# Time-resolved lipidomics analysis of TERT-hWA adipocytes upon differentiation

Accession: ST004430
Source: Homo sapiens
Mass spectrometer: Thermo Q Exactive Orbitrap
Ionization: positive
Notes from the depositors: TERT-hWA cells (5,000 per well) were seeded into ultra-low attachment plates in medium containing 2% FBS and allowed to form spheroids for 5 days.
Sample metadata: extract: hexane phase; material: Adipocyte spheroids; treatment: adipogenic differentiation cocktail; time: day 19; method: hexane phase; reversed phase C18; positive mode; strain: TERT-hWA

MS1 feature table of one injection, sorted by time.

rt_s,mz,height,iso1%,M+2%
11,659.5136,8.7e3,-,-
17,253.1433,8.7e3,-,-
20,294.2068,1.4e4,-,-
20,320.8683,8.6e3,-,-
25,586.8003,1.0e4,-,-
25,404.2651,9.9e3,-,-
27,422.8096,9.8e3,-,-
30,262.9981,1.1e4,-,-
33,650.7890,9.8e3,-,-
33,329.3247,8.2e3,-,-
36,256.8507,1.0e4,-,-
36,278.2693,8.9e3,-,-
38,360.2086,1.3e4,-,-
38,362.8131,1.0e4,-,-
38,416.9375,9.5e3,-,-
38,352.2486,8.8e3,-,-
46,326.1500,2.7e5,-,-
46,340.2133,1.9e5,-,-
46,379.2496,1.7e5,-,-
46,257.2224,1.6e5,-,-
46,556.8602,1.2e5,-,-
46,488.8727,1.2e5,-,-
46,342.8688,1.1e5,-,-
46,566.8890,8.8e4,-,-
46,457.2772,8.6e4,-,-
46,408.9196,7.9e4,-,-
49,266.1601,2.9e5,-,-
49,298.2035,2.5e5,-,-
49,474.2914,2.5e5,-,-
49,416.2858,2.5e5,-,-
49,399.2506,2.4e5,-,-
49,460.3115,1.9e5,-,-
49,296.1698,1.5e5,-,-
49,258.2066,1.3e5,-,-
49,354.1476,1.3e5,-,-
49,272.9446,1.2e5,-,-
49,259.1520,1.2e5,-,-
49,358.2236,1.0e5,-,-
49,340.9317,9.4e4,-,-
49,265.1430,8.9e4,-,-
49,398.2552,6.7e4,-,-
49,266.1389,5.7e4,-,-
49,344.8658,5.2e4,-,-
52,296.2070,2.9e5,-,-
52,278.2328,2.8e5,-,-
52,280.2121,2.6e5,-,-
52,356.1914,2.5e5,-,-
52,260.1860,2.3e5,-,-
52,326.2538,2.1e5,-,-
52,348.1421,2.0e5,-,-
52,295.2118,1.9e5,-,-
52,288.2171,1.6e5,-,-
52,269.1372,1.5e5,-,-
52,257.1362,1.2e5,-,-
52,282.2278,1.2e5,-,-
52,262.1651,1.2e5,-,-
52,324.2382,1.1e5,-,-
52,354.2488,1.0e5,-,-
52,276.2172,9.8e4,-,-
52,260.1496,9.6e4,-,-
52,279.1803,9.2e4,-,-
52,294.1914,8.3e4,-,-
52,280.1756,8.2e4,-,-
52,320.2433,7.9e4,-,-
52,316.1756,6.4e4,-,-
52,276.1809,6.4e4,-,-
52,272.1493,4.6e4,-,-
54,384.2959,2.6e5,-,-
54,278.1601,2.6e5,-,-
54,302.1594,2.5e5,-,-
54,300.1420,2.2e5,-,-
54,310.2226,1.7e5,-,-
54,299.1104,1.7e5,-,-
54,293.1964,1.5e5,-,-
54,368.2646,1.3e5,-,-
54,322.2229,1.3e5,-,-
54,350.2540,1.2e5,-,-
54,294.1549,1.1e5,-,-
54,272.2222,9.7e4,-,-
54,327.1780,8.6e4,-,-
54,300.2781,8.5e4,-,-
54,278.1965,7.8e4,-,-
54,288.1808,7.6e4,-,-
54,324.2022,7.5e4,-,-
54,338.2537,7.5e4,-,-
54,274.1651,5.6e4,-,-
54,306.1914,5.2e4,-,-
57,400.3062,2.8e5,-,-
57,251.1621,2.5e5,-,-
57,330.1527,1.4e5,-,-
57,266.1965,1.2e5,-,-
57,290.1962,1.1e5,-,-
57,294.2278,9.8e4,-,-
57,426.3067,8.8e4,-,-
57,320.2070,6.7e4,-,-
57,360.2747,6.2e4,-,-
57,292.1758,5.3e4,-,-
57,286.1648,4.3e4,-,-
60,294.2641,2.6e5,-,-
60,331.0024,2.1e5,-,-
60,558.4221,1.9e5,-,-
60,299.1831,1.6e5,-,-
60,376.0601,1.5e5,-,-
60,304.1761,1.4e5,-,-
60,256.1908,1.3e5,-,-
60,332.2433,1.2e5,-,-
60,300.2537,1.1e5,-,-
60,344.2434,1.0e5,-,-
60,386.2544,8.9e4,-,-
60,304.2121,8.8e4,-,-
60,253.1799,8.0e4,-,-
60,284.2222,7.4e4,-,-
60,270.2066,7.3e4,-,-
60,330.2641,7.3e4,-,-
60,318.2278,7.2e4,-,-
60,346.2227,7.2e4,-,-
60,253.1431,7.1e4,-,-
60,360.2383,6.7e4,-,-
60,332.2068,6.7e4,-,-
60,302.2327,6.5e4,-,-
60,338.2327,6.1e4,-,-
60,326.2329,6.0e4,-,-
60,350.2177,5.9e4,-,-
60,298.2378,5.4e4,-,-
60,346.2590,4.3e4,-,-
60,362.2170,3.7e4,-,-
62,266.2328,2.4e5,-,-
62,271.1889,1.4e5,-,-
62,311.1855,9.3e4,-,-
62,290.2843,8.7e4,-,-
62,288.2535,6.5e4,-,-
62,297.1692,6.4e4,-,-
62,313.1635,3.2e4,-,-
62,326.2689,2.4e4,-,-
65,318.1914,1.6e5,-,-
65,324.7352,7.4e4,-,-
65,308.7626,6.0e4,-,-
65,306.7657,4.3e4,-,-
65,310.7597,4.1e4,-,-
65,281.1381,3.9e4,-,-
65,426.6774,3.8e4,-,-
65,366.7213,3.3e4,-,-
65,418.3169,2.8e4,-,-
65,339.1804,2.6e4,-,-
65,324.2747,2.5e4,-,-
65,350.7496,2.4e4,-,-
65,514.6704,2.0e4,-,-
68,382.6939,6.5e4,-,-
68,283.1440,5.2e4,-,-
68,322.7381,5.2e4,-,-
68,384.6910,5.1e4,-,-
68,326.7322,5.0e4,-,-
68,266.7765,4.6e4,-,-
68,398.7523,4.3e4,-,-
68,424.6803,3.8e4,-,-
68,456.7111,3.7e4,-,-
68,442.6500,3.7e4,-,-
68,264.7796,3.5e4,-,-
68,291.8306,3.5e4,-,-
68,271.1537,3.4e4,-,-
68,380.6970,3.3e4,-,-
68,440.6529,3.1e4,-,-
68,368.8221,3.1e4,-,-
68,400.7672,2.7e4,-,-
68,289.8337,2.6e4,-,-
68,466.6670,2.6e4,-,-
68,484.6361,2.4e4,-,-
68,257.1903,1.8e4,-,-
71,376.2697,1.5e5,-,-
71,372.2385,1.1e5,-,-
71,274.2015,9.3e4,-,-
71,281.1749,9.1e4,-,-
71,250.8041,5.2e4,-,-
71,353.1943,3.8e4,-,-
71,331.2113,3.6e4,-,-
71,252.8010,3.1e4,-,-
71,402.7643,2.9e4,-,-
71,458.7085,2.5e4,-,-
71,454.7143,2.5e4,-,-
71,258.2431,1.9e4,-,-
71,558.5674,1.8e4,-,-
71,450.6943,1.7e4,-,-
71,516.6676,1.7e4,-,-
71,422.6834,1.7e4,-,-
73,342.2277,2.5e5,-,-
73,328.1334,2.2e5,-,-
73,370.2592,1.8e5,23,-
73,314.2327,1.4e5,-,-
73,400.2699,1.2e5,-,-
73,269.1749,1.2e5,-,-
73,280.8380,9.0e4,-,-
73,256.8209,6.1e4,-,-
73,314.7796,5.1e4,-,-
73,316.7768,3.7e4,-,-
73,408.7080,3.3e4,-,-
73,258.8181,3.0e4,-,-
73,307.2475,2.3e4,-,-
76,316.2485,1.0e5,-,-
76,315.1360,6.9e4,-,-
76,340.7935,5.4e4,-,-
76,254.8239,4.5e4,-,-
76,286.9490,2.6e4,-,-
76,406.7111,2.5e4,-,-
76,300.9926,1.9e4,-,-
76,418.2807,1.7e4,-,-
79,300.2171,2.5e5,-,-
79,328.2484,1.8e5,-,-
79,283.1906,1.7e5,-,-
79,402.2856,8.3e4,-,-
79,279.1018,5.2e4,-,-
79,587.3673,4.4e4,64,-
79,609.3801,4.1e4,75,-
79,251.1280,3.7e4,-,-
79,358.2595,2.2e4,-,-
79,422.7695,2.0e4,-,-
79,364.2335,1.8e4,-,-
81,368.2799,2.6e5,22,-
81,316.2122,1.6e5,-,-
81,299.1757,7.5e4,-,-
81,543.3411,6.2e4,55,-
81,368.2435,5.8e4,-,-
81,521.3277,5.7e4,-,-
81,565.3543,5.3e4,77,-
81,342.3004,5.2e4,-,-
81,265.1803,5.1e4,-,-
81,323.1852,4.7e4,-,-
81,364.3059,4.2e4,-,-
81,311.2206,3.4e4,-,-
81,790.5894,3.1e4,-,-
81,372.7384,2.5e4,-,-
81,348.1403,2.1e4,-,-
81,430.6975,1.9e4,-,-
81,374.7355,1.9e4,-,-
84,370.2017,1.9e5,26,-
84,334.2227,1.3e5,-,-
84,362.2540,6.8e4,-,-
84,499.3147,6.4e4,53,-
84,338.7966,5.8e4,-,-
84,477.3016,5.2e4,-,-
84,290.7937,4.8e4,-,-
84,388.2694,4.0e4,-,-
84,312.7826,3.4e4,-,-
84,396.7554,3.1e4,-,-
84,390.2855,3.0e4,-,-
84,342.8080,2.2e4,-,-
84,400.7496,1.9e4,-,-
84,432.6946,1.9e4,-,-
87,325.1436,1.5e5,-,-
87,282.8350,6.7e4,-,-
87,284.8496,4.2e4,-,-
87,892.5427,4.0e4,-,-
87,292.7909,3.3e4,-,-
87,287.2006,2.0e4,-,-
87,338.2176,1.6e4,-,-
87,318.7916,1.6e4,-,-
87,480.7287,1.4e4,-,-
87,370.1288,1.4e4,-,-
89,308.2223,1.2e5,-,-
89,299.1619,1.1e5,-,-
89,386.2906,6.6e4,-,-
89,302.1538,5.5e4,-,-
89,273.8613,4.3e4,-,-
89,848.5163,4.3e4,-,-
89,804.4896,3.9e4,-,-
89,293.2108,3.4e4,-,-
89,378.9297,2.7e4,-,-
89,361.1990,2.1e4,-,-
89,346.2954,1.8e4,-,-
92,337.2011,2.0e5,-,-
92,354.2277,1.9e5,-,-
92,345.1466,1.5e5,-,-
92,362.1729,1.0e5,-,-
92,366.2642,6.9e4,-,-
92,338.2327,4.4e4,-,-
92,760.4632,4.3e4,53,-
92,428.3013,3.0e4,-,-
92,292.1503,2.8e4,-,-
92,307.1904,2.6e4,-,-
92,416.3011,1.9e4,-,-
92,280.1911,1.5e4,-,-
95,325.2012,1.1e5,-,-
95,289.1777,7.0e4,-,-
95,340.2849,5.3e4,-,-
95,716.4376,3.6e4,-,-
95,672.4115,3.6e4,-,-
95,310.2744,2.6e4,-,-
95,378.3215,2.5e4,-,-
95,306.2640,2.4e4,-,-
95,281.2110,2.2e4,-,-
95,374.7661,2.0e4,-,-
97,335.1256,2.1e5,20,-
97,368.3162,4.4e4,-,-
97,326.8231,2.3e4,-,-
97,400.9120,1.5e4,-,-
100,372.2748,6.2e4,-,-
100,551.3960,6.0e4,64,-
100,268.8647,2.9e4,-,-
103,507.3698,1.5e5,56,-
103,529.3830,9.5e4,58,-
103,314.3055,2.8e4,-,-
103,285.2061,2.4e4,-,-
103,328.8201,1.9e4,-,-
105,485.3567,2.0e5,53,-
105,269.2112,1.0e5,-,-
105,384.2384,6.7e4,-,-
105,952.6793,3.2e4,-,-
105,426.3068,2.9e4,-,-
105,251.7335,2.4e4,-,-
105,576.4112,2.2e4,-,-
105,394.8105,1.4e4,-,-
108,463.3433,2.5e5,51,-
108,312.2301,2.4e5,-,-
108,492.3173,1.4e5,-,-
108,464.2862,8.0e4,-,-
108,908.6524,7.7e4,40,-
108,491.3749,3.4e4,-,-
108,318.1661,3.3e4,-,-
108,336.8516,3.3e4,-,-
108,430.3170,2.9e4,-,-
108,267.9177,2.9e4,-,-
108,324.8083,2.2e4,-,-
108,352.7842,2.0e4,-,-
111,864.6262,1.4e5,41,-
111,330.2193,1.2e5,20,-
111,317.1152,7.6e4,-,-
111,702.5004,6.3e4,34,-
111,746.5270,4.6e4,-,-
111,354.2642,4.2e4,-,-
111,352.2485,4.1e4,-,-
111,532.3849,3.9e4,-,-
111,265.1437,3.0e4,-,-
111,302.2693,2.6e4,-,-
111,257.2114,2.3e4,-,-
111,639.3984,2.2e4,-,-
111,305.2680,2.1e4,-,-
111,513.3231,2.0e4,-,-
113,304.2485,2.9e5,16,-
113,259.1907,2.8e5,-,-
113,820.5999,2.4e5,44,-
113,399.2509,1.8e5,-,-
113,273.1850,7.9e4,-,-
113,397.3039,7.0e4,47,-
113,444.3093,6.4e4,-,-
116,386.2904,1.9e5,23,-
116,614.4480,1.1e5,31,-
116,336.1956,8.9e4,-,-
116,658.4744,8.4e4,37,-
116,318.2429,4.9e4,-,-
116,488.3587,4.4e4,-,-
116,284.8377,3.4e4,-,-
116,595.8737,2.7e4,-,-
116,440.3589,2.2e4,-,-
116,408.7811,2.0e4,-,-
116,402.3583,1.7e4,-,-
119,570.4220,1.6e5,27,-
119,573.3593,3.5e4,-,-
119,396.3327,2.2e4,-,-
121,400.3066,5.4e4,-,-
121,766.5315,5.3e4,-,-
121,444.3323,5.2e4,-,-
121,551.3460,4.3e4,-,-
121,277.2162,4.3e4,-,-
121,810.5579,3.8e4,-,-
121,327.2168,3.4e4,-,-
121,404.8204,2.1e4,-,-
121,472.8266,1.6e4,-,-
124,526.3957,2.4e5,29,-
124,722.5054,9.5e4,41,-
124,310.2377,3.4e4,-,-
124,322.2953,3.3e4,-,-
124,672.5265,2.7e4,-,-
124,294.8783,2.4e4,-,-
124,285.3347,2.0e4,-,-
124,510.4007,2.0e4,-,-
127,482.3693,2.9e5,28,-
127,312.2533,2.0e5,-,-
127,291.1954,7.1e4,-,-
127,284.2222,6.3e4,-,-
127,384.3110,3.0e4,-,-
127,360.2379,1.9e4,-,-
127,275.1242,1.9e4,-,-
127,428.3375,1.8e4,-,-
127,292.2121,1.6e4,-,-
129,678.4791,2.0e5,39,-
129,374.2902,1.1e5,-,-
129,466.3744,5.7e4,-,-
129,329.2322,4.7e4,-,-
129,261.2426,3.4e4,-,-
129,390.2851,2.8e4,-,-
129,286.8340,2.3e4,-,-
129,412.3059,2.2e4,-,-
129,478.1771,2.1e4,-,-
129,309.2832,2.0e4,-,-
129,406.8361,1.7e4,-,-
129,456.3325,1.6e4,-,-
132,394.3166,2.7e5,23,-
132,368.2796,2.3e5,22,-
132,340.2484,1.7e5,-,-
132,422.3479,1.5e5,19,-
132,411.0941,1.1e5,27,-
